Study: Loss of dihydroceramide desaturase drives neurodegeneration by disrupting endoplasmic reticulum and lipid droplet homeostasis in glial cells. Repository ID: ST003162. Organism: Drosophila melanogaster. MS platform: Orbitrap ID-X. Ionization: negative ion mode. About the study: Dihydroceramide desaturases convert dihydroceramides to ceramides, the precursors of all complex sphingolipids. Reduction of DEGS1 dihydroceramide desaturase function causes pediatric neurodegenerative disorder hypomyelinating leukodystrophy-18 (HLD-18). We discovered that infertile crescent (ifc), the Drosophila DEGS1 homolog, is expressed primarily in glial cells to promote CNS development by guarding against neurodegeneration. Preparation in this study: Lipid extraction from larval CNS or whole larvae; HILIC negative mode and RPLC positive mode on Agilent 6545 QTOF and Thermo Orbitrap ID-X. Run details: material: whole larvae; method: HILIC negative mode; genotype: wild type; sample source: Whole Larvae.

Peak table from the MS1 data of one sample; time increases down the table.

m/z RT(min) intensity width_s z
173.118 1.03 9.2e4 8 -
202.088 1.03 9.0e4 5 -
166.054 1.03 8.1e4 13 -
224.028 1.03 5.5e4 5 -
536.506 1.03 5.5e4 4 1
185.082 1.03 5.2e4 5 -
293.151 1.03 4.9e4 5 -
297.047 1.03 4.7e4 5 -
698.295 1.03 4.1e4 3 -
295.122 1.03 4.1e4 3 -
583.493 1.03 3.7e4 5 1
113.036 1.03 3.3e4 15 -
96.977 1.03 3.2e4 3 -
93.001 1.03 2.9e4 16 -
508.474 1.03 2.8e4 3 -
94.982 1.03 2.6e4 5 -
233.155 1.03 2.6e4 6 -
534.491 1.03 2.1e4 3 -
315.075 1.03 2.1e4 4 -
109.942 1.03 1.8e4 15 -
395.274 1.03 1.6e4 6 -
555.428 1.03 1.4e4 5 -
201.177 1.03 1.3e4 3 -
220.065 1.03 8.2e4 4 -
241.120 1.03 6.9e4 4 -
269.249 1.03 6.4e4 4 -
393.277 1.03 5.9e4 7 -
202.059 1.03 5.1e4 7 -
403.306 1.03 4.5e4 4 1
585.511 1.03 4.4e4 3 1
169.087 1.03 3.8e4 6 -
275.104 1.03 3.6e4 3 -
311.295 1.03 3.4e4 4 -
70.816 1.03 3.0e4 5 -
219.176 1.03 3.0e4 3 -
218.986 1.03 3.0e4 4 -
265.120 1.03 2.9e4 3 -
70.817 1.03 2.5e4 5 -
121.077 1.03 2.4e4 3 -
214.145 1.03 1.8e4 3 -
193.087 1.03 1.6e4 3 -
425.306 1.03 1.5e4 4 -
297.243 1.04 7.1e4 5 -
240.059 1.04 6.5e4 5 -
715.612 1.04 3.4e4 3 -
211.134 1.04 3.0e4 7 -
196.985 1.04 2.6e4 5 -
564.536 1.04 2.3e4 6 -
557.480 1.04 2.2e4 3 -
416.021 1.04 1.7e4 4 -
487.321 1.04 1.7e4 5 -
130.041 1.04 1.6e4 4 -
375.275 1.04 1.6e4 3 -
156.014 1.04 1.4e4 4 -
372.275 1.05 4.0e4 4 -
243.160 1.05 2.5e4 3 -
299.259 1.05 2.3e4 4 -
188.093 1.06 1.5e5 4 1
101.061 1.06 1.4e5 5 -
390.294 1.06 5.0e4 4 -
183.091 1.06 4.7e4 3 -
225.025 1.06 4.4e4 5 -
241.057 1.06 4.4e4 6 -
221.104 1.06 4.3e4 5 -
158.082 1.06 4.3e4 8 -
259.130 1.06 3.4e4 4 -
336.327 1.06 2.6e4 4 -
371.280 1.06 2.4e4 3 -
220.147 1.06 2.4e4 3 -
251.202 1.06 2.4e4 3 -
356.280 1.06 1.8e4 3 -
847.589 1.06 1.7e4 5 -
385.178 1.06 1.7e4 4 -
383.193 1.06 1.5e4 3 -
375.311 1.06 1.3e4 3 -
367.189 1.06 2.7e4 4 -
687.546 1.06 2.0e4 5 -
235.171 1.06 1.7e4 4 -
153.067 1.06 1.6e4 5 -
155.071 1.06 1.2e4 9 -
202.072 1.07 1.1e5 3 -
96.977 1.07 2.4e4 2 -
659.514 1.08 6.1e4 6 1
688.494 1.08 6.1e4 3 -
660.463 1.08 3.9e4 4 -
479.338 1.08 3.5e4 4 -
255.225 1.08 2.9e4 3 -
101.024 1.08 2.6e4 12 -
657.499 1.08 2.3e4 7 -
265.108 1.08 2.3e4 5 -
629.466 1.08 1.8e4 4 -
797.545 1.08 1.6e4 2 -
105.046 1.08 1.3e4 4 -
794.547 1.08 3.2e4 5 -
843.558 1.08 2.3e4 5 -
799.562 1.08 2.1e4 3 -
550.414 1.08 2.1e4 5 -
821.570 1.08 2.1e4 7 -
87.837 1.08 1.2e4 3 -
844.571 1.09 7.6e4 4 1
159.103 1.09 7.6e4 7 -
631.483 1.09 3.7e4 3 1
713.497 1.09 3.3e4 4 -
183.091 1.09 3.2e4 3 -
738.511 1.09 1.8e4 3 -
778.526 1.09 1.4e4 5 -
643.436 1.09 1.3e4 4 -
180.067 1.09 1.2e4 6 -
149.010 1.10 1.7e5 4 -
115.076 1.10 1.1e5 8 -
166.040 1.10 5.8e4 4 -
742.542 1.10 3.4e4 2 -
96.977 1.10 3.2e4 2 -
118.051 1.10 2.6e4 20 -
150.009 1.10 1.8e4 4 -
169.098 1.10 1.8e4 11 -
357.213 1.10 1.5e4 10 -
225.062 1.10 1.3e4 6 -
773.543 1.10 1.3e4 3 -
120.012 1.10 1.2e4 5 -
151.006 1.10 1.2e4 5 -
791.530 1.11 1.6e5 6 -
819.561 1.11 1.2e5 4 1
842.558 1.11 4.9e4 4 -
762.494 1.11 4.4e4 5 1
332.125 1.11 2.3e4 4 -
788.510 1.11 2.0e4 5 -
198.060 1.11 2.0e4 4 -
799.565 1.11 1.6e4 2 -
420.170 1.11 1.5e4 3 -
163.113 1.11 1.4e4 5 -
814.564 1.11 1.4e4 4 -
311.168 1.11 1.3e4 3 -
87.837 1.11 1.3e4 4 -
161.078 1.11 1.2e4 3 -
844.574 1.11 6.6e4 3 -
736.478 1.11 4.7e4 6 1
771.530 1.11 2.6e4 4 -
788.546 1.11 2.4e4 5 -
822.578 1.11 1.2e4 4 -
261.125 1.12 4.1e4 5 1
235.109 1.12 2.2e4 4 -
130.059 1.12 1.2e4 5 -
146.028 1.13 1.1e5 4 -
93.035 1.13 6.3e4 1 -
142.051 1.13 3.3e4 6 -
167.038 1.13 3.0e4 4 -
174.023 1.13 2.6e4 6 -
191.129 1.13 1.6e4 1 -
96.960 1.13 1.2e4 8 -
103.004 1.13 1.2e4 8 -
131.035 1.14 1.7e5 3 1
147.066 1.14 5.0e4 6 -
165.056 1.14 1.6e4 5 -
710.461 1.14 1.2e4 4 -
114.069 1.14 8.0e4 2 -
231.135 1.14 4.2e4 8 -
714.508 1.14 3.3e4 5 -
145.051 1.14 2.4e4 1 -
842.558 1.14 1.9e4 3 -
227.104 1.14 1.6e4 4 -
91.022 1.15 1.4e5 4 -
85.030 1.15 6.7e4 2 -
160.070 1.15 3.3e4 5 -
144.067 1.15 3.1e4 4 -
845.576 1.15 2.0e4 3 -
125.024 1.15 1.5e4 6 -
229.145 1.16 1.4e5 4 1
87.045 1.16 1.4e5 3 -
191.129 1.16 3.9e4 4 -
108.022 1.16 2.4e4 5 -
480.311 1.16 1.9e4 4 -
119.014 1.16 1.2e4 3 -
136.017 1.17 1.5e5 4 -
114.069 1.17 8.4e4 2 -
157.052 1.17 2.9e4 5 -
256.037 1.17 2.4e4 5 2
321.147 1.17 1.8e4 6 -
764.510 1.17 7.4e4 3 -
147.085 1.17 2.8e4 4 -
143.035 1.17 2.0e4 16 -
194.049 1.17 1.7e4 4 -
107.050 1.17 1.6e4 6 -
114.570 1.17 1.5e4 4 -
85.030 1.18 1.1e5 3 1
201.125 1.18 6.3e4 4 1
141.021 1.18 4.4e4 4 -
109.041 1.18 1.9e4 9 -
112.040 1.18 1.5e4 7 -
202.058 1.18 1.2e4 4 -
158.036 1.18 1.1e4 6 -
99.020 1.19 6.8e4 3 -
186.114 1.19 6.3e4 4 -
107.025 1.19 4.5e4 4 -
133.041 1.19 1.6e4 4 -
474.263 1.19 1.5e4 3 -
164.978 1.19 1.3e4 3 -
137.020 1.19 1.2e4 4 -
116.025 1.20 6.0e4 6 1
714.510 1.20 3.3e4 8 1
